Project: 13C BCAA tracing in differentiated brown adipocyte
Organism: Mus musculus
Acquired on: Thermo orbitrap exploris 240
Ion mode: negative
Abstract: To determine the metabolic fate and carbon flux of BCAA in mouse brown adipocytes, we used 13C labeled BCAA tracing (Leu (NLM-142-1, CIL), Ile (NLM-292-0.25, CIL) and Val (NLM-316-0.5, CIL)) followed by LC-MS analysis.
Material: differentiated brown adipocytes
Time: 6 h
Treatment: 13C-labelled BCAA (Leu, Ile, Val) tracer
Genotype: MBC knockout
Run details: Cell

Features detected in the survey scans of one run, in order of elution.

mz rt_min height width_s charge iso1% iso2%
203.0742 1.51 6.5e5 7 - - -
308.9941 1.51 4.8e5 7 1 11 60
349.9685 1.51 1.2e5 15 - - -
206.0206 1.51 8.4e4 17 - - -
457.3033 1.51 7.8e4 9 - - -
207.9535 1.52 5.9e5 31 - - -
188.9440 1.52 5.2e5 4 - - -
192.9526 1.52 3.2e5 10 - - -
119.0351 1.52 3.2e5 42 - - -
118.0502 1.52 2.7e5 27 - - -
235.9849 1.52 1.6e5 10 - - -
80.9652 1.52 1.3e5 13 - - -
202.0271 1.52 1.3e5 9 - - -
185.1184 1.52 1.2e5 34 - - -
245.8948 1.52 8.8e4 6 - - -
545.9360 1.52 8.3e4 12 - - -
135.9210 1.52 7.7e4 23 - - -
151.0071 1.53 9.4e5 13 - - -
190.9577 1.53 4.5e5 10 - - -
188.9606 1.53 3.1e5 13 - - -
188.9415 1.53 2.0e5 6 - - -
193.0257 1.53 1.8e5 44 - - -
347.9711 1.53 1.6e5 19 - - -
201.0707 1.53 1.5e5 14 - - -
149.9593 1.53 9.8e4 16 - - -
223.9271 1.53 9.3e4 7 - - -
266.8784 1.53 6.8e4 10 - - -
188.9589 1.55 4.7e5 15 - - -
189.9573 1.55 2.0e5 7 - - -
149.0456 1.55 1.6e5 14 - - -
188.9641 1.55 1.4e5 17 - - -
296.9941 1.55 1.3e5 17 - - -
289.9802 1.55 1.2e5 18 - - -
377.9083 1.55 1.1e5 16 - - -
114.9948 1.55 9.9e4 9 - - -
249.9107 1.55 9.2e4 16 - - -
130.9573 1.55 7.6e4 34 - - -
164.9379 1.55 7.5e4 14 - - -
120.0427 1.55 7.1e4 10 - - -
287.9403 1.55 7.1e4 6 - - -
120.0708 1.55 7.0e4 13 - - -
416.8662 1.56 4.8e5 16 - - -
406.8834 1.56 4.5e5 14 1 22 -
379.9136 1.56 2.7e5 12 - - -
163.0400 1.56 2.3e5 9 - - -
485.8702 1.56 1.4e5 19 - - -
358.9064 1.56 1.2e5 19 - - -
334.9169 1.56 1.1e5 8 - - -
217.8781 1.56 9.8e4 17 - - -
632.8014 1.56 8.8e4 16 - - -
338.9092 1.56 7.9e4 15 - - -
87.0451 1.56 6.3e4 31 - - -
202.0702 1.58 6.1e5 7 - - -
384.9012 1.58 2.7e5 13 - - -
614.8304 1.58 2.7e5 14 - - -
202.0656 1.58 2.4e5 10 - - -
202.0923 1.58 2.3e5 12 - - -
188.9392 1.58 2.0e5 10 - - -
419.8665 1.58 1.2e5 9 - - -
298.9912 1.58 1.2e5 15 - - -
336.9131 1.58 1.2e5 17 - - -
305.8764 1.58 8.6e4 11 - - -
458.8513 1.58 8.5e4 16 - - -
203.0495 1.58 7.7e4 14 - - -
194.9514 1.58 7.4e4 17 - - -
291.9776 1.58 6.8e4 15 - - -
338.9853 1.58 6.6e4 24 - - -
415.1196 1.59 7.3e5 12 1 22 71
288.1567 1.59 6.5e5 12 1 15 -
285.1822 1.59 6.0e5 15 1 21 -
202.0897 1.59 2.8e5 11 - - -
188.9621 1.59 2.3e5 8 - - -
202.0545 1.59 1.7e5 11 - - -
292.9312 1.59 1.3e5 13 - - -
247.9137 1.59 9.5e4 20 - - -
630.8047 1.59 8.5e4 10 - - -
201.0585 1.59 8.5e4 16 - - -
168.9894 1.59 6.9e4 14 - - -
116.9286 1.61 7.4e5 9 - - -
190.9437 1.61 7.3e5 9 - - -
164.0214 1.61 3.8e5 120 - - -
291.9004 1.61 3.1e5 21 - - -
120.0619 1.61 1.5e5 14 - - -
113.9914 1.61 1.4e5 6 - - -
120.0632 1.61 1.2e5 14 - - -
212.0336 1.61 9.7e4 9 - - -
486.8755 1.61 8.5e4 12 - - -
190.9431 1.62 7.9e5 14 - - -
418.8633 1.62 6.0e5 16 - - -
418.1200 1.62 1.5e5 13 - - -
346.2246 1.62 1.3e5 10 - - -
298.1048 1.62 1.3e5 10 - - -
331.8882 1.62 1.2e5 10 - - -
365.9967 1.62 1.1e5 10 - - -
202.0483 1.62 1.0e5 11 - - -
618.8248 1.62 9.7e4 11 - - -
202.0272 1.62 9.5e4 7 - - -
167.0350 1.62 7.4e4 9 - - -
165.0768 1.62 6.9e4 6 - - -
202.0608 1.64 4.5e5 10 - - -
381.9105 1.64 3.7e5 12 1 18 51
261.1376 1.64 3.5e5 15 1 17 33
363.9993 1.64 1.6e5 7 - - -
165.0192 1.64 1.0e5 3 - - -
207.0049 1.64 9.9e4 37 - - -
419.1136 1.64 8.8e4 12 - - -
503.8412 1.64 8.7e4 10 - - -
293.8978 1.64 7.0e4 11 - - -
617.8314 1.64 7.0e4 9 - - -
255.9746 1.65 5.1e5 6 - - -
190.9578 1.65 4.1e5 6 - - -
321.9894 1.65 4.0e5 8 - - -
420.8603 1.65 3.5e5 15 - - -
366.0149 1.65 3.1e5 10 1 28 68
323.9865 1.65 2.3e5 10 - - -
382.9374 1.65 1.8e5 6 - - -
384.9343 1.65 1.2e5 4 - - -
296.9756 1.65 1.1e5 16 - - -
271.9487 1.65 9.4e4 7 - - -
251.0060 1.65 9.3e4 32 - - -
384.0070 1.65 9.0e4 16 - - -
168.9994 1.65 8.6e4 20 - - -
425.9298 1.65 7.8e4 6 - - -
356.1714 1.65 7.4e4 11 - - -
416.0219 1.65 6.7e4 26 - - -
96.9601 1.65 6.2e4 11 - - -
202.0875 1.67 5.6e5 15 - - -
351.9993 1.67 3.4e5 7 - - -
188.9657 1.67 1.9e5 11 - - -
84.0091 1.67 1.8e5 11 - - -
202.0937 1.67 1.7e5 4 - - -
325.0069 1.67 1.3e5 5 - - -
422.8576 1.67 1.2e5 13 - - -
340.9517 1.67 1.1e5 8 - - -
489.8644 1.67 1.0e5 13 - - -
238.0107 1.67 9.8e4 27 - - -
484.8926 1.67 9.2e4 17 - - -
358.9579 1.67 8.4e4 5 - - -
341.0404 1.67 8.1e4 33 - - -
334.9169 1.67 7.3e4 5 - - -
381.9912 1.67 7.3e4 13 - - -
124.9801 1.67 6.7e4 8 - - -
203.0869 1.68 3.9e5 7 - - -
353.9964 1.68 2.9e5 6 - - -
616.8278 1.68 1.8e5 16 - - -
294.9783 1.68 1.6e5 15 - - -
382.0100 1.68 1.4e5 13 - - -
370.9933 1.68 1.2e5 16 - - -
612.8336 1.68 1.2e5 17 - - -
717.4725 1.68 1.0e5 13 1 71 -
169.0273 1.68 9.7e4 9 - - -
360.9035 1.68 9.0e4 20 - - -
338.0416 1.68 8.7e4 29 - - -
285.9433 1.68 8.2e4 7 - - -
148.9702 1.68 6.9e4 20 - - -
274.9489 1.69 2.5e5 21 - - -
323.0097 1.69 2.0e5 7 - - -
113.9914 1.69 1.3e5 21 - - -
379.9943 1.69 9.2e4 16 - - -
327.0046 1.69 8.5e4 9 - - -
225.0367 1.71 1.7e5 10 - - -
202.0514 1.71 1.6e5 11 - - -
109.0408 1.71 1.5e5 27 - - -
157.0143 1.71 8.7e4 8 - - -
292.1405 1.71 7.5e4 10 - - -
316.0360 1.71 6.3e4 19 - - -
101.0608 1.72 2.7e5 14 - - -
352.9574 1.72 1.3e5 6 - - -
167.9973 1.72 1.1e5 7 - - -
221.0666 1.72 1.1e5 8 - - -
137.9867 1.72 9.0e4 12 - - -
193.0718 1.74 7.0e5 8 - - -
198.0174 1.74 1.4e5 10 - - -
354.9543 1.74 8.9e4 5 - - -
179.0562 1.75 2.5e5 22 - - -
123.0122 1.75 6.2e4 17 - - -
254.0519 1.77 8.0e4 8 - - -
125.0608 1.77 6.3e4 14 - - -
175.0183 1.78 4.6e5 24 - - -
211.0362 1.78 9.3e4 17 - - -
191.0562 1.78 6.9e4 9 - - -
163.0183 1.82 2.5e5 17 - - -
306.1561 1.82 7.6e4 12 - - -
149.0456 1.84 4.8e5 9 - - -
91.0585 1.84 2.0e5 11 - - -
278.1247 1.85 1.2e5 12 - - -
149.0608 1.85 1.0e5 13 - - -
165.0768 1.85 6.5e4 9 - - -
126.0561 1.85 6.2e4 19 - - -
298.0783 1.86 7.1e4 16 - - -
99.0087 1.88 7.5e4 6 - - -
217.0031 1.90 2.4e5 19 - - -
247.0589 1.90 1.3e5 12 - - -
203.0326 1.92 6.8e4 13 - - -
343.1030 1.93 6.4e4 12 - - -
304.0789 1.95 9.1e5 8 1 11 -
149.0456 1.95 6.5e5 7 - - -
143.9915 1.95 3.5e5 16 - - -
270.0832 1.95 3.3e5 7 - - -
359.0776 1.95 2.6e5 8 - - -
240.0362 1.95 2.3e5 16 - - -
165.0557 1.96 1.0e6 18 1 9 35
134.0472 1.96 3.3e5 7 - - -
118.9696 1.96 8.5e4 12 - - -
243.0642 1.97 9.0e5 5 1 10 33
332.0593 1.97 6.2e5 6 1 13 33
116.9725 1.97 2.7e5 14 - - -
223.0202 1.97 2.5e5 47 - - -
169.0273 1.97 1.9e5 6 - - -
285.0749 1.97 1.1e5 7 - - -
251.1138 1.97 1.1e5 7 - - -
208.9346 1.97 8.8e4 3 - - -
305.0234 1.97 8.2e4 43 - - -
171.1027 1.99 8.4e5 19 1 9 -
309.1194 1.99 4.1e5 8 - - -
270.9949 1.99 4.0e5 5 - - -
233.9243 1.99 3.7e5 18 - - -
256.9614 1.99 3.4e5 7 - - -
292.8917 1.99 1.8e5 11 - - -
257.0799 1.99 1.6e5 7 - - -
215.1652 1.99 1.6e5 5 - - -
237.0982 1.99 1.4e5 7 - - -
249.0982 1.99 1.4e5 8 - - -
293.9456 1.99 1.2e5 8 - - -
195.0140 1.99 1.1e5 6 - - -
184.0382 1.99 1.1e5 11 - - -
316.9825 1.99 8.6e4 20 - - -
226.0125 1.99 8.5e4 11 - - -
197.0223 1.99 7.4e4 12 - - -
272.9915 1.99 7.1e4 4 - - -
311.9018 1.99 7.0e4 5 - - -
296.9741 1.99 6.6e4 6 - - -
193.0536 2.00 7.4e5 4 - - -
292.9461 2.00 7.4e5 10 - - -
296.0825 2.00 6.5e5 7 1 12 -
134.0473 2.00 6.3e5 7 - - -
174.9548 2.00 5.9e5 14 - - -
161.0026 2.00 5.6e5 15 - - -
177.0769 2.00 5.0e5 8 - - -
228.9843 2.00 3.8e5 16 - - -
374.8942 2.00 3.7e5 15 - - -
201.1133 2.00 2.5e5 16 - - -
159.0663 2.00 1.8e5 14 - - -
211.9732 2.00 1.7e5 16 - - -
434.8614 2.00 1.6e5 17 - - -
79.9573 2.00 1.5e5 46 - - -
213.0882 2.00 1.4e5 8 - - -
250.9687 2.00 1.4e5 18 - - -
212.9706 2.00 1.3e5 16 - - -
434.0264 2.00 1.2e5 4 - - -
181.0871 2.00 1.2e5 12 - - -
277.0736 2.00 1.2e5 4 - - -
150.0561 2.00 1.2e5 14 - - -
234.9760 2.00 1.1e5 24 - - -
197.9939 2.00 1.1e5 14 - - -
203.0563 2.00 1.0e5 6 - - -
323.0864 2.00 9.9e4 5 - - -
207.0817 2.00 9.4e4 6 - - -
233.9788 2.00 9.3e4 18 - - -
199.1340 2.00 9.3e4 15 - - -
257.0155 2.00 8.7e4 16 - - -
125.0357 2.00 8.4e4 22 - - -
213.1497 2.00 7.6e4 18 - - -
339.0876 2.00 7.6e4 8 - - -
99.0451 2.00 6.8e4 5 - - -
196.9944 2.01 8.0e5 16 - - -
173.9575 2.01 7.5e5 15 1 19 -
154.9906 2.01 7.3e5 14 1 9 38
276.0297 2.01 6.2e5 27 1 13 -
221.0667 2.01 5.7e5 12 1 10 -
202.0725 2.01 5.4e5 7 - - -
165.0669 2.01 5.2e5 14 - - -
164.0353 2.01 4.8e5 14 - - -
187.1341 2.01 4.2e5 10 - - -
193.0175 2.01 4.2e5 12 - - -
175.0248 2.01 3.8e5 14 - - -
159.1027 2.01 2.3e5 19 - - -
314.9846 2.01 2.2e5 6 - - -
474.1302 2.01 2.1e5 4 - - -
319.0106 2.01 2.0e5 16 - - -
315.9273 2.01 1.8e5 16 - - -
201.1496 2.01 1.6e5 7 - - -
237.0073 2.01 1.6e5 14 - - -
223.0825 2.01 1.6e5 7 - - -
162.0772 2.01 1.6e5 9 - - -
193.0255 2.01 1.4e5 23 - - -
262.0934 2.01 1.2e5 8 - - -
196.0252 2.01 1.2e5 34 - - -
155.9470 2.01 1.1e5 16 - - -
277.0135 2.01 1.0e5 28 - - -
216.1065 2.01 1.0e5 14 - - -
348.2833 2.01 9.1e4 14 - - -
150.0232 2.01 8.3e4 12 - - -
265.1481 2.01 8.2e4 20 - - -
160.0517 2.01 7.0e4 12 - - -
334.9388 2.01 6.7e4 3 - - -
510.2920 2.01 6.4e4 13 - - -
145.0143 2.01 6.2e4 26 - - -
237.0617 2.03 7.2e5 19 - - -
85.0295 2.03 5.3e5 22 - - -
325.1846 2.03 4.9e5 6 1 21 18
311.1689 2.03 4.8e5 7 1 20 -
129.0139 2.03 3.7e5 18 - - -
355.0878 2.03 3.2e5 13 - - -
414.8869 2.03 2.9e5 14 1 17 -
267.0908 2.03 2.9e5 15 - - -
163.0400 2.03 2.7e5 8 - - -
197.0569 2.03 2.6e5 17 - - -
281.2488 2.03 2.6e5 16 - - -
184.0286 2.03 2.2e5 14 - - -
80.9168 2.03 2.2e5 13 - - -
78.9189 2.03 2.1e5 11 - - -
339.1995 2.03 2.1e5 5 - - -
230.0242 2.03 1.8e5 21 - - -
374.9486 2.03 1.7e5 17 - - -
209.0837 2.03 1.5e5 11 - - -
157.0506 2.03 1.4e5 12 - - -
292.1920 2.03 1.3e5 12 - - -
340.1068 2.03 1.3e5 5 - - -
215.0231 2.03 1.2e5 9 - - -
265.1083 2.03 1.2e5 13 - - -
195.0507 2.03 1.2e5 11 - - -
223.0282 2.03 1.2e5 6 - - -
316.9251 2.03 1.1e5 14 - - -
162.0197 2.03 1.1e5 16 - - -
227.1654 2.03 1.0e5 20 - - -
256.9577 2.03 1.0e5 15 - - -
275.0862 2.03 1.0e5 19 - - -
269.2124 2.03 9.9e4 13 - - -
202.0514 2.03 9.5e4 5 - - -
496.8902 2.03 9.2e4 12 - - -
212.0315 2.03 8.8e4 10 - - -
291.0544 2.03 8.1e4 4 - - -
334.9024 2.03 7.8e4 5 - - -
332.9052 2.03 7.8e4 4 - - -
297.2438 2.03 7.7e4 15 - - -
194.9399 2.03 7.6e4 12 - - -
111.0088 2.03 7.3e4 16 - - -
408.8789 2.03 7.1e4 17 - - -
187.0976 2.04 3.7e5 21 - - -
202.0706 2.04 2.9e5 6 - - -
288.9512 2.04 2.6e5 13 - - -
255.9607 2.04 1.9e5 15 - - -
235.1817 2.04 1.7e5 16 - - -
434.2659 2.04 1.6e5 5 - - -
202.0886 2.04 1.6e5 11 - - -
330.9564 2.04 1.2e5 14 - - -
374.2446 2.04 1.1e5 4 - - -
202.0959 2.04 1.1e5 6 - - -
269.2487 2.04 1.0e5 14 - - -
133.9959 2.04 1.0e5 9 - - -
161.0357 2.04 9.9e4 13 - - -
147.0123 2.04 8.7e4 19 - - -
179.0714 2.04 8.0e4 13 - - -
342.0873 2.04 7.4e4 6 - - -
218.9966 2.04 6.7e4 13 - - -
201.0709 2.04 6.7e4 24 - - -
201.0671 2.04 6.2e4 12 - - -
396.9307 2.06 4.0e5 14 - - -
249.1133 2.06 3.3e5 7 - - -
151.0569 2.06 3.0e5 7 - - -
297.1532 2.06 2.4e5 8 - - -
175.0432 2.06 1.7e5 10 - - -
132.0384 2.06 1.4e5 19 - - -
151.0675 2.06 1.3e5 16 - - -
429.2647 2.06 1.2e5 6 - - -
136.9913 2.06 9.8e4 42 - - -
113.0357 2.06 9.8e4 13 - - -
195.0411 2.06 9.4e4 19 - - -
227.1078 2.06 9.3e4 5 - - -
185.0820 2.06 8.7e4 19 - - -
126.0197 2.06 8.6e4 20 - - -
202.0930 2.06 8.1e4 20 - - -
222.0983 2.06 7.2e4 13 - - -
228.2050 2.06 6.9e4 17 - - -
376.3147 2.06 6.6e4 12 - - -
281.1244 2.07 4.5e5 10 - - -
135.9452 2.07 4.3e5 96 - - -
117.0194 2.07 4.0e5 27 - - -
168.0666 2.07 3.9e5 14 - - -
148.0405 2.07 3.4e5 14 - - -
169.0870 2.07 2.3e5 19 - - -
117.0365 2.07 2.1e5 11 - - -
166.0622 2.07 2.0e5 80 - - -
307.0469 2.07 2.0e5 9 - - -
178.0510 2.07 1.8e5 15 - - -
146.0248 2.07 1.6e5 16 - - -
311.0442 2.07 1.3e5 11 - - -
241.2174 2.07 1.3e5 16 - - -
194.0536 2.07 1.1e5 9 - - -
147.0299 2.07 9.5e4 14 - - -
238.0651 2.07 7.4e4 21 - - -
191.0926 2.07 7.1e4 11 - - -
99.0200 2.07 6.4e4 15 - - -
116.0402 2.07 6.2e4 9 - - -
202.0729 2.09 5.9e5 19 - - -
247.9995 2.09 2.4e5 9 - - -
208.0828 2.09 2.3e5 15 - - -
270.9351 2.09 2.1e5 14 - - -
203.0859 2.09 1.9e5 25 - - -
